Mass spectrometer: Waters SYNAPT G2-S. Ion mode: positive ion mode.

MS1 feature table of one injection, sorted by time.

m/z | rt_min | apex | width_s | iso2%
189.110 | 13.96 | 9.3e2 | 21 | -
453.795 | 13.96 | 8.7e2 | 19 | -
120.049 | 13.96 | 7.7e2 | 46 | -
107.053 | 13.96 | 7.0e2 | 57 | -
83.053 | 13.96 | 6.6e2 | 47 | -
243.132 | 13.96 | 5.9e2 | 49 | -
325.272 | 13.99 | 9.7e2 | 11 | -
441.328 | 13.99 | 7.5e2 | 11 | -
187.093 | 13.99 | 5.6e2 | 55 | -
110.064 | 14.03 | 4.0e3 | 110 | -
796.645 | 14.03 | 2.9e3 | 13 | -
109.069 | 14.03 | 1.8e3 | 100 | -
217.116 | 14.03 | 8.7e2 | 105 | -
285.095 | 14.03 | 6.1e2 | 22 | -
722.577 | 14.03 | 5.1e2 | 21 | -
152.076 | 14.03 | 4.5e2 | 94 | -
134.065 | 14.06 | 1.8e3 | 92 | -
194.135 | 14.06 | 1.5e3 | 103 | -
663.481 | 14.06 | 6.0e2 | 27 | -
123.060 | 14.06 | 5.6e2 | 40 | -
312.327 | 14.06 | 4.7e2 | 25 | -
733.561 | 14.06 | 4.7e2 | 87 | -
161.076 | 14.09 | 1.3e3 | 88 | -
761.598 | 14.09 | 7.7e2 | 19 | -
113.064 | 14.09 | 7.6e2 | 21 | -
696.675 | 14.09 | 7.2e2 | 17 | -
457.300 | 14.09 | 5.4e2 | 25 | -
179.088 | 14.09 | 5.1e2 | 32 | -
241.117 | 14.09 | 4.8e2 | 19 | -
706.534 | 14.12 | 6.1e2 | 78 | -
85.069 | 14.12 | 4.7e2 | 94 | -
947.773 | 14.18 | 1.2e3 | 40 | -
93.037 | 14.18 | 4.9e2 | 24 | -
635.508 | 14.21 | 7.8e2 | 30 | -
717.532 | 14.21 | 5.5e2 | 84 | -
228.265 | 14.21 | 5.4e2 | 111 | -
666.661 | 14.25 | 1.0e3 | 22 | -
584.489 | 14.25 | 7.7e2 | 6 | -
125.084 | 14.25 | 7.4e2 | 36 | -
182.187 | 14.25 | 6.2e2 | 20 | -
173.075 | 14.25 | 5.6e2 | 52 | -
181.103 | 14.28 | 1.0e3 | 104 | -
540.460 | 14.28 | 7.2e2 | 6 | -
719.547 | 14.31 | 1.5e3 | 19 | -
457.280 | 14.31 | 1.2e3 | 23 | -
761.593 | 14.31 | 5.4e2 | 11 | -
174.072 | 14.31 | 5.1e2 | 49 | -
193.123 | 14.31 | 5.0e2 | 27 | -
694.055 | 14.31 | 4.5e2 | 24 | -
391.347 | 14.34 | 1.4e3 | 6 | -
705.531 | 14.34 | 1.3e3 | 26 | -
105.947 | 14.34 | 6.1e2 | 22 | -
385.276 | 14.34 | 5.1e2 | 16 | -
473.311 | 14.34 | 4.7e2 | 12 | -
262.177 | 14.34 | 4.5e2 | 34 | -
369.301 | 14.39 | 9.2e2 | 12 | -
931.796 | 14.39 | 6.9e2 | 66 | -
122.918 | 14.39 | 6.6e2 | 15 | -
378.905 | 14.39 | 4.5e2 | 12 | -
523.613 | 14.41 | 1.1e3 | 14 | -
691.512 | 14.41 | 8.9e2 | 18 | -
948.774 | 14.41 | 8.5e2 | 21 | -
636.012 | 14.41 | 5.4e2 | 14 | -
108.049 | 14.41 | 4.4e2 | 5 | -
522.610 | 14.44 | 2.0e3 | 14 | -
505.196 | 14.44 | 1.1e3 | 26 | -
733.563 | 14.44 | 8.2e2 | 34 | -
182.185 | 14.44 | 6.4e2 | 25 | -
720.541 | 14.44 | 6.2e2 | 12 | -
677.497 | 14.44 | 5.6e2 | 32 | -
242.922 | 14.44 | 4.8e2 | 19 | -
761.600 | 14.44 | 4.7e2 | 6 | -
202.107 | 14.44 | 4.7e2 | 17 | -
752.616 | 14.46 | 2.3e3 | 10 | 13
840.325 | 14.46 | 6.4e2 | 28 | -
191.140 | 14.46 | 5.2e2 | 17 | -
220.154 | 14.46 | 4.6e2 | 8 | -
106.944 | 14.48 | 4.7e2 | 6 | -
192.152 | 14.50 | 5.3e2 | 11 | -
338.344 | 14.53 | 2.6e3 | 11 | -
122.957 | 14.53 | 9.5e2 | 16 | -
215.122 | 14.53 | 5.9e2 | 22 | -
143.953 | 14.57 | 1.1e3 | 12 | -
248.860 | 14.57 | 9.1e2 | 7 | -
98.954 | 14.61 | 2.2e4 | 8 | -
84.952 | 14.61 | 1.7e4 | 6 | -
139.982 | 14.61 | 1.3e4 | 8 | 44
100.950 | 14.61 | 7.3e3 | 8 | 15
453.793 | 14.61 | 5.9e3 | 8 | -
125.980 | 14.61 | 3.2e3 | 6 | -
230.887 | 14.61 | 3.0e3 | 6 | -
124.958 | 14.61 | 3.0e3 | 10 | -
229.889 | 14.61 | 2.1e3 | 6 | -
115.957 | 14.61 | 2.0e3 | 12 | -
140.990 | 14.61 | 1.7e3 | 10 | -
99.962 | 14.61 | 1.2e3 | 12 | -
90.500 | 14.61 | 1.2e3 | 8 | -
99.505 | 14.61 | 1.2e3 | 12 | -
165.985 | 14.61 | 1.1e3 | 12 | -
126.953 | 14.61 | 1.0e3 | 10 | -
